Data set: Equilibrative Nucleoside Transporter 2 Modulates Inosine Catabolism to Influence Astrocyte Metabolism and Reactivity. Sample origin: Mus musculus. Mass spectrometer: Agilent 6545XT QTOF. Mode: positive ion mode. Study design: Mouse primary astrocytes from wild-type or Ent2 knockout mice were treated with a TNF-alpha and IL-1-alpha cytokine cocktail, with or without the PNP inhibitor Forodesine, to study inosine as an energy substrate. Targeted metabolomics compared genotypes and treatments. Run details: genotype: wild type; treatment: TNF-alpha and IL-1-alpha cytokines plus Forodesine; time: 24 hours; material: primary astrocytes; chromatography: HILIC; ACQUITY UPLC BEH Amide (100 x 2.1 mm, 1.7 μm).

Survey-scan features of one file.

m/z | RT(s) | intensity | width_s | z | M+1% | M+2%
359.124 | 165 | 4.9e2 | 8 | - | - | -
127.025 | 165 | 4.3e2 | 6 | - | - | -
121.064 | 165 | 4.0e2 | 8 | - | - | -
196.178 | 165 | 3.9e2 | 2 | - | - | -
214.190 | 165 | 3.8e2 | 2 | - | - | -
82.914 | 165 | 3.6e2 | 6 | - | - | -
81.913 | 165 | 3.4e2 | 10 | - | - | -
545.028 | 165 | 3.2e2 | 4 | - | - | -
303.185 | 165 | 2.8e2 | 2 | - | - | -
123.044 | 165 | 1.2e3 | 7 | - | - | -
119.049 | 165 | 6.6e2 | 7 | - | - | -
234.127 | 165 | 6.1e2 | 2 | - | - | -
147.044 | 165 | 5.1e2 | 6 | - | - | -
273.017 | 165 | 5.0e2 | 6 | - | - | -
441.995 | 166 | 5.2e2 | 7 | - | - | -
108.080 | 166 | 5.1e2 | 42 | - | - | -
237.194 | 166 | 4.5e2 | 39 | - | - | -
189.086 | 166 | 4.4e2 | 4 | - | - | -
330.195 | 166 | 3.1e2 | 2 | - | - | -
316.982 | 166 | 1.1e3 | 9 | - | - | -
332.956 | 166 | 7.2e2 | 8 | - | - | -
463.978 | 166 | 5.7e2 | 7 | - | - | -
342.238 | 166 | 4.4e2 | 7 | - | - | -
83.050 | 166 | 3.7e2 | 3 | - | - | -
137.079 | 166 | 3.6e2 | 4 | - | - | -
103.124 | 166 | 3.3e2 | 10 | - | - | -
126.092 | 166 | 2.7e2 | 3 | - | - | -
174.160 | 167 | 8.3e2 | 5 | - | - | -
266.233 | 167 | 6.3e2 | 4 | - | - | -
228.193 | 167 | 3.2e2 | 4 | - | - | -
108.012 | 167 | 9.0e2 | 7 | - | - | -
479.951 | 167 | 4.1e2 | 7 | - | - | -
114.092 | 167 | 2.9e2 | 5 | - | - | -
148.097 | 167 | 2.8e2 | 5 | - | - | -
139.054 | 168 | 1.2e3 | 3 | - | - | -
155.117 | 168 | 7.0e2 | 2 | - | - | -
55.054 | 168 | 5.9e2 | 22 | - | - | -
105.954 | 168 | 4.2e2 | 10 | - | - | -
166.134 | 168 | 3.6e2 | 4 | - | - | -
103.955 | 168 | 8.3e2 | 11 | - | - | -
128.018 | 168 | 7.0e2 | 7 | - | - | -
201.159 | 168 | 6.5e2 | 2 | - | - | -
180.102 | 168 | 4.6e2 | 42 | - | - | -
140.120 | 168 | 4.1e2 | 3 | - | - | -
222.113 | 169 | 7.9e2 | 12 | - | - | -
335.106 | 169 | 2.9e2 | 2 | - | - | -
196.143 | 169 | 2.9e2 | 5 | - | - | -
94.065 | 169 | 6.6e2 | 5 | - | - | -
128.953 | 173 | 1.3e3 | 12 | - | - | -
262.165 | 174 | 4.9e2 | 4 | - | - | -
226.091 | 175 | 7.5e2 | 5 | - | - | -
144.927 | 175 | 6.9e2 | 7 | - | - | -
250.127 | 175 | 5.1e2 | 4 | - | - | -
123.044 | 175 | 6.1e2 | 4 | - | - | -
165.054 | 176 | 1.3e3 | 5 | - | - | -
145.050 | 176 | 4.0e2 | 3 | - | - | -
182.082 | 176 | 1.1e3 | 5 | - | - | -
104.082 | 176 | 6.7e2 | 4 | - | - | -
91.054 | 176 | 6.4e2 | 6 | - | - | -
144.102 | 176 | 4.4e2 | 5 | - | - | -
108.080 | 176 | 3.3e2 | 6 | - | - | -
125.071 | 176 | 3.3e2 | 7 | - | - | -
241.154 | 177 | 1.0e3 | 21 | - | - | -
104.071 | 177 | 9.2e2 | 7 | - | - | -
122.081 | 177 | 1.3e3 | 7 | - | - | -
139.051 | 177 | 6.3e2 | 6 | - | - | -
55.054 | 177 | 5.3e2 | 6 | - | - | -
288.289 | 177 | 3.9e2 | 5 | - | - | -
245.971 | 177 | 3.8e2 | 3 | - | - | -
237.194 | 177 | 3.7e2 | 6 | - | - | -
123.091 | 177 | 3.4e2 | 3 | - | - | -
171.982 | 177 | 2.9e2 | 6 | - | - | -
170.128 | 177 | 2.9e2 | 3 | - | - | -
222.113 | 178 | 6.5e2 | 7 | - | - | -
95.086 | 178 | 4.4e2 | 6 | - | - | -
101.060 | 178 | 3.1e2 | 3 | - | - | -
84.996 | 178 | 2.9e2 | 2 | - | - | -
163.969 | 178 | 8.2e2 | 7 | - | - | -
143.154 | 178 | 5.8e2 | 20 | - | - | -
427.376 | 178 | 3.9e2 | 4 | - | - | -
149.024 | 178 | 3.6e2 | 4 | - | - | -
105.954 | 178 | 3.6e2 | 6 | - | - | -
109.101 | 178 | 3.2e2 | 3 | - | - | -
79.054 | 178 | 2.8e2 | 5 | - | - | -
103.086 | 179 | 6.8e2 | 6 | - | - | -
463.978 | 179 | 6.3e2 | 7 | - | - | -
223.977 | 179 | 4.7e2 | 5 | - | - | -
399.346 | 179 | 4.2e2 | 5 | - | - | -
77.038 | 179 | 3.9e2 | 5 | - | - | -
196.144 | 179 | 3.8e2 | 6 | - | - | -
74.096 | 179 | 3.8e2 | 10 | - | - | -
152.070 | 179 | 3.5e2 | 6 | - | - | -
81.913 | 179 | 3.1e2 | 6 | - | - | -
199.196 | 179 | 3.0e2 | 2 | - | - | -
195.122 | 179 | 2.8e2 | 3 | - | - | -
316.981 | 179 | 1.1e3 | 9 | - | - | -
361.189 | 179 | 6.6e2 | 7 | - | - | -
81.071 | 179 | 6.0e2 | 8 | - | - | -
121.102 | 179 | 3.5e2 | 5 | - | - | -
106.087 | 180 | 8.6e2 | 9 | - | - | -
102.091 | 180 | 7.2e2 | 12 | - | - | -
332.956 | 180 | 6.7e2 | 7 | - | - | -
294.999 | 180 | 5.9e2 | 9 | - | - | -
85.910 | 180 | 5.2e2 | 19 | - | - | -
479.951 | 180 | 3.8e2 | 5 | - | - | -
567.009 | 180 | 3.5e2 | 3 | - | - | -
99.044 | 180 | 3.5e2 | 5 | - | - | -
261.087 | 180 | 1.2e3 | 4 | - | - | -
277.062 | 180 | 6.9e2 | 4 | - | - | -
79.042 | 180 | 5.5e2 | 3 | - | - | -
359.123 | 180 | 5.5e2 | 11 | - | - | -
78.034 | 180 | 5.3e2 | 12 | - | - | -
124.076 | 180 | 5.0e2 | 6 | - | - | -
131.118 | 181 | 1.3e3 | 6 | - | - | -
283.176 | 181 | 3.8e2 | 4 | - | - | -
375.097 | 181 | 2.5e2 | 5 | - | - | -
271.158 | 181 | 1.1e3 | 9 | - | - | -
420.014 | 182 | 1.1e3 | 8 | - | - | -
670.041 | 182 | 7.2e2 | 5 | - | - | -
817.038 | 182 | 4.3e2 | 4 | - | - | -
150.000 | 182 | 3.3e2 | 3 | - | - | -
163.975 | 182 | 1.2e3 | 4 | - | - | -
795.057 | 182 | 9.5e2 | 4 | - | - | -
273.016 | 182 | 7.9e2 | 6 | - | - | -
648.060 | 182 | 7.3e2 | 3 | - | - | -
545.028 | 182 | 6.6e2 | 6 | - | - | -
692.023 | 182 | 3.5e2 | 4 | - | - | -
561.000 | 182 | 3.1e2 | 4 | - | - | -
376.050 | 183 | 9.0e2 | 3 | - | - | -
626.078 | 183 | 8.9e2 | 3 | - | - | -
539.019 | 183 | 4.8e2 | 3 | - | - | -
253.032 | 183 | 4.8e2 | 3 | - | - | -
485.429 | 183 | 3.6e2 | 4 | - | - | -
82.914 | 183 | 3.1e2 | 4 | - | - | -
288.983 | 183 | 5.5e2 | 8 | - | - | -
413.998 | 183 | 5.2e2 | 6 | - | - | -
435.984 | 183 | 4.4e2 | 9 | - | - | -
186.087 | 184 | 9.8e2 | 7 | - | - | -
186.160 | 184 | 1.1e3 | 6 | - | - | -
96.081 | 184 | 7.9e2 | 21 | - | - | -
441.996 | 184 | 6.3e2 | 2 | - | - | -
310.966 | 184 | 4.6e2 | 10 | - | - | -
83.911 | 185 | 1.2e3 | 22 | - | - | -
463.978 | 185 | 5.0e2 | 2 | - | - | -
95.061 | 185 | 1.1e3 | 6 | - | - | -
427.377 | 185 | 3.6e2 | 9 | - | - | -
248.149 | 185 | 2.6e2 | 2 | - | - | -
129.102 | 186 | 7.0e2 | 19 | - | - | -
128.126 | 186 | 5.9e2 | 13 | - | - | -
152.071 | 186 | 4.4e2 | 10 | - | - | -
202.101 | 186 | 3.9e2 | 4 | - | - | -
112.076 | 186 | 1.2e3 | 7 | - | - | -
113.115 | 186 | 1.0e3 | 20 | - | - | -
328.223 | 186 | 3.5e2 | 6 | - | - | -
84.996 | 186 | 3.0e2 | 3 | - | - | -
130.159 | 187 | 1.0e3 | 21 | - | - | -
172.181 | 187 | 7.3e2 | 21 | - | - | -
202.180 | 187 | 6.6e2 | 20 | - | - | -
143.019 | 187 | 5.0e2 | 10 | - | - | -
304.169 | 187 | 4.2e2 | 3 | - | - | -
288.289 | 187 | 3.5e2 | 10 | - | - | -
125.025 | 187 | 3.3e2 | 7 | - | - | -
90.091 | 187 | 1.3e3 | 7 | - | - | -
93.057 | 187 | 9.6e2 | 10 | - | - | -
158.997 | 187 | 5.6e2 | 10 | - | - | -
93.070 | 187 | 4.8e2 | 11 | - | - | -
110.060 | 187 | 3.6e2 | 9 | - | - | -
75.092 | 188 | 6.0e2 | 14 | - | - | -
101.008 | 188 | 5.0e2 | 20 | - | - | -
217.230 | 188 | 3.4e2 | 10 | - | - | -
124.025 | 188 | 1.4e3 | 23 | - | - | -
91.054 | 188 | 4.1e2 | 9 | - | - | -
148.097 | 188 | 3.9e2 | 10 | - | - | -
121.040 | 188 | 3.1e2 | 5 | - | - | -
172.145 | 189 | 8.8e2 | 6 | - | - | -
155.117 | 189 | 7.6e2 | 6 | - | - | -
98.060 | 189 | 7.2e2 | 9 | - | - | -
100.076 | 189 | 5.5e2 | 8 | - | - | -
149.024 | 189 | 4.2e2 | 7 | - | - | -
108.080 | 189 | 4.2e2 | 10 | - | - | -
213.207 | 189 | 4.1e2 | 20 | - | - | -
237.196 | 189 | 3.0e2 | 3 | - | - | -
140.002 | 189 | 2.9e2 | 6 | - | - | -
167.107 | 189 | 5.9e2 | 9 | - | - | -
198.087 | 189 | 5.6e2 | 3 | - | - | -
153.138 | 189 | 5.5e2 | 20 | - | - | -
421.328 | 189 | 3.8e2 | 8 | - | - | -
109.064 | 189 | 3.8e2 | 5 | - | - | -
113.060 | 189 | 3.7e2 | 7 | - | - | -
196.144 | 189 | 3.0e2 | 6 | - | - | -
156.077 | 189 | 3.0e2 | 5 | - | - | -
425.362 | 189 | 2.8e2 | 4 | - | - | -
142.142 | 190 | 7.2e2 | 20 | - | - | -
112.088 | 190 | 3.7e2 | 2 | - | - | -
205.060 | 190 | 3.4e2 | 5 | - | - | -
110.096 | 190 | 1.2e3 | 21 | - | - | -
110.071 | 190 | 8.3e2 | 11 | - | - | -
109.076 | 190 | 7.6e2 | 8 | - | - | -
157.169 | 190 | 7.1e2 | 12 | - | - | -
201.101 | 190 | 6.5e2 | 11 | - | - | -
204.134 | 190 | 6.3e2 | 8 | - | - | -
225.132 | 190 | 6.2e2 | 20 | - | - | -
261.174 | 190 | 5.7e2 | 10 | - | - | -
147.077 | 190 | 5.0e2 | 5 | - | - | -
125.071 | 190 | 4.6e2 | 9 | - | - | -
229.155 | 190 | 4.6e2 | 20 | - | - | -
119.088 | 190 | 3.6e2 | 5 | - | - | -
199.195 | 190 | 3.3e2 | 10 | - | - | -
170.118 | 190 | 3.1e2 | 4 | - | - | -
125.107 | 191 | 1.4e3 | 22 | - | - | -
82.065 | 191 | 9.2e2 | 21 | - | - | -
291.130 | 191 | 7.3e2 | 7 | - | - | -
123.081 | 191 | 7.2e2 | 11 | - | - | -
101.060 | 191 | 4.7e2 | 8 | - | - | -
189.087 | 191 | 3.8e2 | 3 | - | - | -
153.091 | 191 | 3.5e2 | 6 | - | - | -
210.196 | 191 | 3.2e2 | 5 | - | - | -
103.955 | 191 | 1.0e3 | 12 | - | - | -
103.086 | 191 | 7.3e2 | 9 | - | - | -
262.981 | 191 | 5.3e2 | 7 | - | - | -
122.096 | 191 | 4.9e2 | 18 | - | - | -
399.346 | 191 | 4.6e2 | 10 | - | - | -
121.102 | 191 | 4.1e2 | 9 | - | - | -
239.223 | 191 | 3.4e2 | 8 | - | - | -
99.044 | 191 | 3.3e2 | 7 | - | - | -
296.243 | 191 | 3.0e2 | 6 | - | - | -
268.090 | 192 | 5.6e2 | 5 | - | - | -
77.038 | 192 | 5.1e2 | 11 | - | - | -
100.040 | 192 | 4.5e2 | 5 | - | - | -
105.954 | 192 | 4.2e2 | 11 | - | - | -
81.913 | 192 | 3.9e2 | 4 | - | - | -
114.066 | 192 | 3.6e2 | 7 | - | - | -
292.125 | 192 | 3.4e2 | 6 | - | - | -
256.249 | 192 | 3.1e2 | 10 | - | - | -
187.108 | 192 | 8.0e2 | 3 | - | - | -
223.977 | 192 | 5.8e2 | 9 | - | - | -
139.051 | 192 | 4.9e2 | 8 | - | - | -
128.070 | 192 | 4.9e2 | 9 | - | - | -
195.122 | 192 | 3.6e2 | 12 | - | - | -
169.086 | 192 | 3.4e2 | 6 | - | - | -
194.116 | 193 | 1.3e3 | 10 | - | - | -
246.108 | 193 | 9.1e2 | 6 | - | - | -
267.108 | 193 | 8.3e2 | 4 | - | - | -
97.065 | 193 | 7.1e2 | 10 | - | - | -
95.086 | 193 | 5.3e2 | 9 | - | - | -
124.076 | 193 | 4.8e2 | 9 | - | - | -
250.891 | 193 | 3.2e2 | 6 | - | - | -
236.149 | 193 | 6.4e2 | 4 | - | - | -
184.180 | 193 | 4.3e2 | 18 | - | - | -
229.082 | 193 | 2.8e2 | 2 | - | - | -
73.085 | 194 | 9.7e2 | 21 | - | - | -
169.097 | 194 | 4.9e2 | 2 | - | - | -
298.813 | 194 | 1.0e3 | 2 | - | - | -
214.154 | 194 | 8.4e2 | 2 | - | - | -
186.197 | 194 | 4.3e2 | 18 | - | - | -
316.786 | 195 | 1.4e3 | 2 | - | - | -
372.751 | 195 | 1.3e3 | 2 | - | - | -
180.872 | 196 | 9.2e2 | 4 | - | - | -
528.770 | 196 | 9.0e2 | 2 | - | - | -
512.737 | 196 | 8.0e2 | 2 | - | - | -
332.816 | 196 | 6.3e2 | 2 | - | - | -
804.670 | 197 | 1.4e3 | 3 | 1 | 50 | -
706.693 | 197 | 1.2e3 | 3 | - | - | -
708.689 | 197 | 1.2e3 | 2 | - | - | -
624.748 | 197 | 1.1e3 | 2 | - | - | -
722.724 | 197 | 7.4e2 | 3 | - | - | -
626.746 | 197 | 5.8e2 | 3 | - | - | -
724.723 | 197 | 3.9e2 | 2 | - | - | -
194.904 | 197 | 3.5e2 | 2 | - | - | -
584.813 | 197 | 1.4e3 | 4 | - | - | -
1100.596 | 197 | 1.3e3 | 3 | 1 | 30 | 43
904.642 | 197 | 1.2e3 | 3 | 1 | 40 | -
768.729 | 197 | 9.3e2 | 4 | - | - | -
292.882 | 197 | 8.4e2 | 4 | - | - | -
1002.620 | 197 | 8.0e2 | 3 | 1 | 39 | -
488.834 | 197 | 7.7e2 | 4 | - | - | -
1098.601 | 197 | 7.7e2 | 4 | 1 | 66 | -
785.702 | 197 | 6.6e2 | 4 | - | - | -
736.713 | 197 | 6.0e2 | 2 | - | - | -
854.657 | 197 | 5.7e2 | 2 | - | - | -
786.700 | 197 | 5.6e2 | 3 | - | - | -
855.655 | 197 | 5.5e2 | 2 | - | - | -
756.680 | 197 | 5.5e2 | 2 | - | - | -
757.677 | 197 | 5.3e2 | 2 | - | - | -
388.860 | 197 | 5.3e2 | 3 | - | - | -
784.702 | 197 | 4.8e2 | 2 | - | - | -
735.714 | 197 | 4.6e2 | 2 | - | - | -
952.634 | 197 | 4.4e2 | 2 | 1 | 84 | -
140.937 | 197 | 4.2e2 | 18 | - | - | -
610.850 | 197 | 3.8e2 | 2 | - | - | -
918.676 | 197 | 3.3e2 | 3 | - | - | -
902.647 | 198 | 7.4e2 | 3 | 1 | 91 | -
586.811 | 198 | 6.9e2 | 4 | - | - | -
834.690 | 198 | 6.2e2 | 3 | 1 | 61 | -
933.665 | 198 | 5.9e2 | 4 | - | - | -
981.655 | 198 | 5.9e2 | 5 | 1 | 70 | -
1000.623 | 198 | 5.8e2 | 4 | 1 | 66 | -
883.677 | 198 | 5.8e2 | 3 | - | - | -
884.677 | 198 | 5.3e2 | 2 | - | - | -
833.690 | 198 | 3.7e2 | 2 | - | - | -
813.724 | 198 | 3.3e2 | 4 | - | - | -
964.682 | 198 | 1.1e3 | 6 | - | - | -
866.707 | 198 | 6.8e2 | 6 | - | - | -
814.721 | 198 | 5.5e2 | 4 | - | - | -
980.657 | 198 | 4.3e2 | 3 | - | - | -
882.679 | 198 | 3.3e2 | 2 | - | - | -
962.187 | 198 | 3.2e2 | 4 | - | - | -
1062.657 | 199 | 8.0e2 | 6 | - | - | -
727.801 | 199 | 7.3e2 | 20 | - | - | -
912.699 | 199 | 5.8e2 | 5 | - | - | -
932.665 | 199 | 5.8e2 | 3 | - | - | -
1198.572 | 199 | 4.6e2 | 3 | - | - | -
911.702 | 199 | 3.6e2 | 4 | - | - | -
931.669 | 199 | 3.4e2 | 3 | - | - | -
1080.631 | 199 | 3.2e2 | 2 | - | - | -
1030.644 | 199 | 3.0e2 | 3 | - | - | -
1009.678 | 199 | 2.7e2 | 4 | - | - | -
913.698 | 199 | 6.7e2 | 5 | - | - | -
1258.613 | 199 | 3.2e2 | 5 | - | - | -
335.895 | 200 | 1.0e3 | 24 | - | - | -
1256.615 | 200 | 6.3e2 | 11 | - | - | -
1254.618 | 200 | 5.2e2 | 11 | - | - | -
1108.651 | 200 | 3.3e2 | 4 | - | - | -
728.797 | 200 | 9.8e2 | 15 | - | - | -
1452.567 | 200 | 3.8e2 | 5 | - | - | -
826.773 | 201 | 1.0e3 | 21 | - | - | -
1010.675 | 201 | 4.3e2 | 5 | 1 | 83 | -
1019.731 | 202 | 6.4e2 | 20 | - | - | -
1354.592 | 202 | 3.1e2 | 4 | - | - | -
924.750 | 202 | 9.0e2 | 21 | - | - | -
1021.730 | 202 | 5.6e2 | 21 | - | - | -
434.867 | 202 | 3.8e2 | 22 | - | - | -
1137.672 | 202 | 3.8e2 | 7 | - | - | -
1217.681 | 202 | 3.1e2 | 16 | - | - | -
1116.707 | 203 | 1.2e3 | 20 | - | - | -
531.848 | 203 | 1.1e3 | 24 | - | - | -
238.914 | 204 | 7.2e2 | 19 | - | - | -
1119.705 | 204 | 4.6e2 | 20 | - | - | -
1120.703 | 205 | 5.4e2 | 20 | - | - | -
1138.671 | 205 | 3.6e2 | 7 | - | - | -
1214.682 | 206 | 6.2e2 | 20 | 1 | 65 | -
1216.681 | 207 | 8.1e2 | 20 | - | - | -
1022.727 | 208 | 6.9e2 | 20 | - | - | -
1118.705 | 209 | 1.3e3 | 20 | - | - | -
1218.680 | 209 | 3.2e2 | 2 | - | - | -
1166.693 | 211 | 3.8e2 | 15 | - | - | -
1412.634 | 211 | 3.3e2 | 16 | - | - | -
1117.706 | 213 | 6.1e2 | 20 | - | - | -
1218.681 | 214 | 3.6e2 | 6 | - | - | -
632.819 | 214 | 2.9e2 | 3 | - | - | -
1167.692 | 214 | 3.4e2 | 17 | - | - | -
1002.755 | 221 | 8.2e2 | 4 | - | - | -
908.777 | 221 | 2.3e2 | 3 | - | - | -
904.779 | 222 | 1.2e3 | 5 | - | - | -
808.801 | 222 | 1.1e3 | 5 | - | - | -
650.783 | 222 | 3.0e2 | 3 | - | - | -
906.778 | 222 | 9.0e2 | 5 | - | - | -
1004.754 | 222 | 5.9e2 | 5 | - | - | -
1100.732 | 222 | 4.3e2 | 5 | - | - | -
516.870 | 222 | 3.2e2 | 3 | - | - | -
710.825 | 223 | 9.2e2 | 5 | - | - | -
986.783 | 223 | 6.1e2 | 4 | - | - | -
614.847 | 223 | 4.4e2 | 3 | - | - | -
807.806 | 223 | 3.8e2 | 3 | - | - | -
1200.708 | 223 | 3.0e2 | 4 | - | - | -
988.780 | 223 | 5.0e2 | 3 | - | - | -
1086.755 | 223 | 2.6e2 | 3 | - | - | -
596.875 | 224 | 1.3e3 | 2 | - | - | -
498.898 | 224 | 1.3e3 | 2 | - | - | -
160.901 | 224 | 1.1e3 | 2 | - | - | -
890.940 | 225 | 1.3e3 | 1 | - | - | -
1202.976 | 225 | 3.9e2 | 4 | - | - | -
1187.001 | 226 | 6.3e2 | 4 | - | - | -
1022.996 | 226 | 1.2e3 | 4 | - | - | -
966.019 | 227 | 4.9e2 | 2 | - | - | -
884.020 | 227 | 3.9e2 | 2 | - | - | -
1171.028 | 227 | 1.1e3 | 3 | 1 | 27 | -
933.005 | 227 | 4.5e2 | 2 | - | - | -
1253.030 | 227 | 3.1e2 | 2 | - | - | -
1104.998 | 228 | 1.0e3 | 4 | 1 | 32 | -
981.994 | 228 | 3.7e2 | 2 | - | - | -
1194.987 | 228 | 2.9e2 | 2 | - | - | -
866.977 | 228 | 1.3e3 | 2 | - | - | -
964.955 | 228 | 1.1e3 | 2 | - | - | -
1030.983 | 228 | 4.9e2 | 3 | - | - | -
1128.959 | 228 | 4.5e2 | 3 | - | - | -
1046.956 | 228 | 4.0e2 | 4 | - | - | -
808.935 | 229 | 1.3e3 | 2 | - | - | -
882.952 | 229 | 1.2e3 | 2 | - | - | -
890.938 | 229 | 1.0e3 | 2 | - | - | -
816.923 | 229 | 1.0e3 | 2 | - | - | -
898.926 | 229 | 9.0e2 | 2 | - | - | -
374.962 | 229 | 8.7e2 | 2 | - | - | -
734.920 | 229 | 1.4e3 | 2 | - | - | -
726.934 | 229 | 1.4e3 | 2 | - | - | -
660.906 | 229 | 1.0e3 | 2 | - | - | -
390.936 | 229 | 1.0e3 | 3 | - | - | -
742.908 | 229 | 1.0e3 | 2 | - | - | -
824.910 | 229 | 9.7e2 | 2 | - | - | -
750.895 | 229 | 9.5e2 | 2 | - | - | -
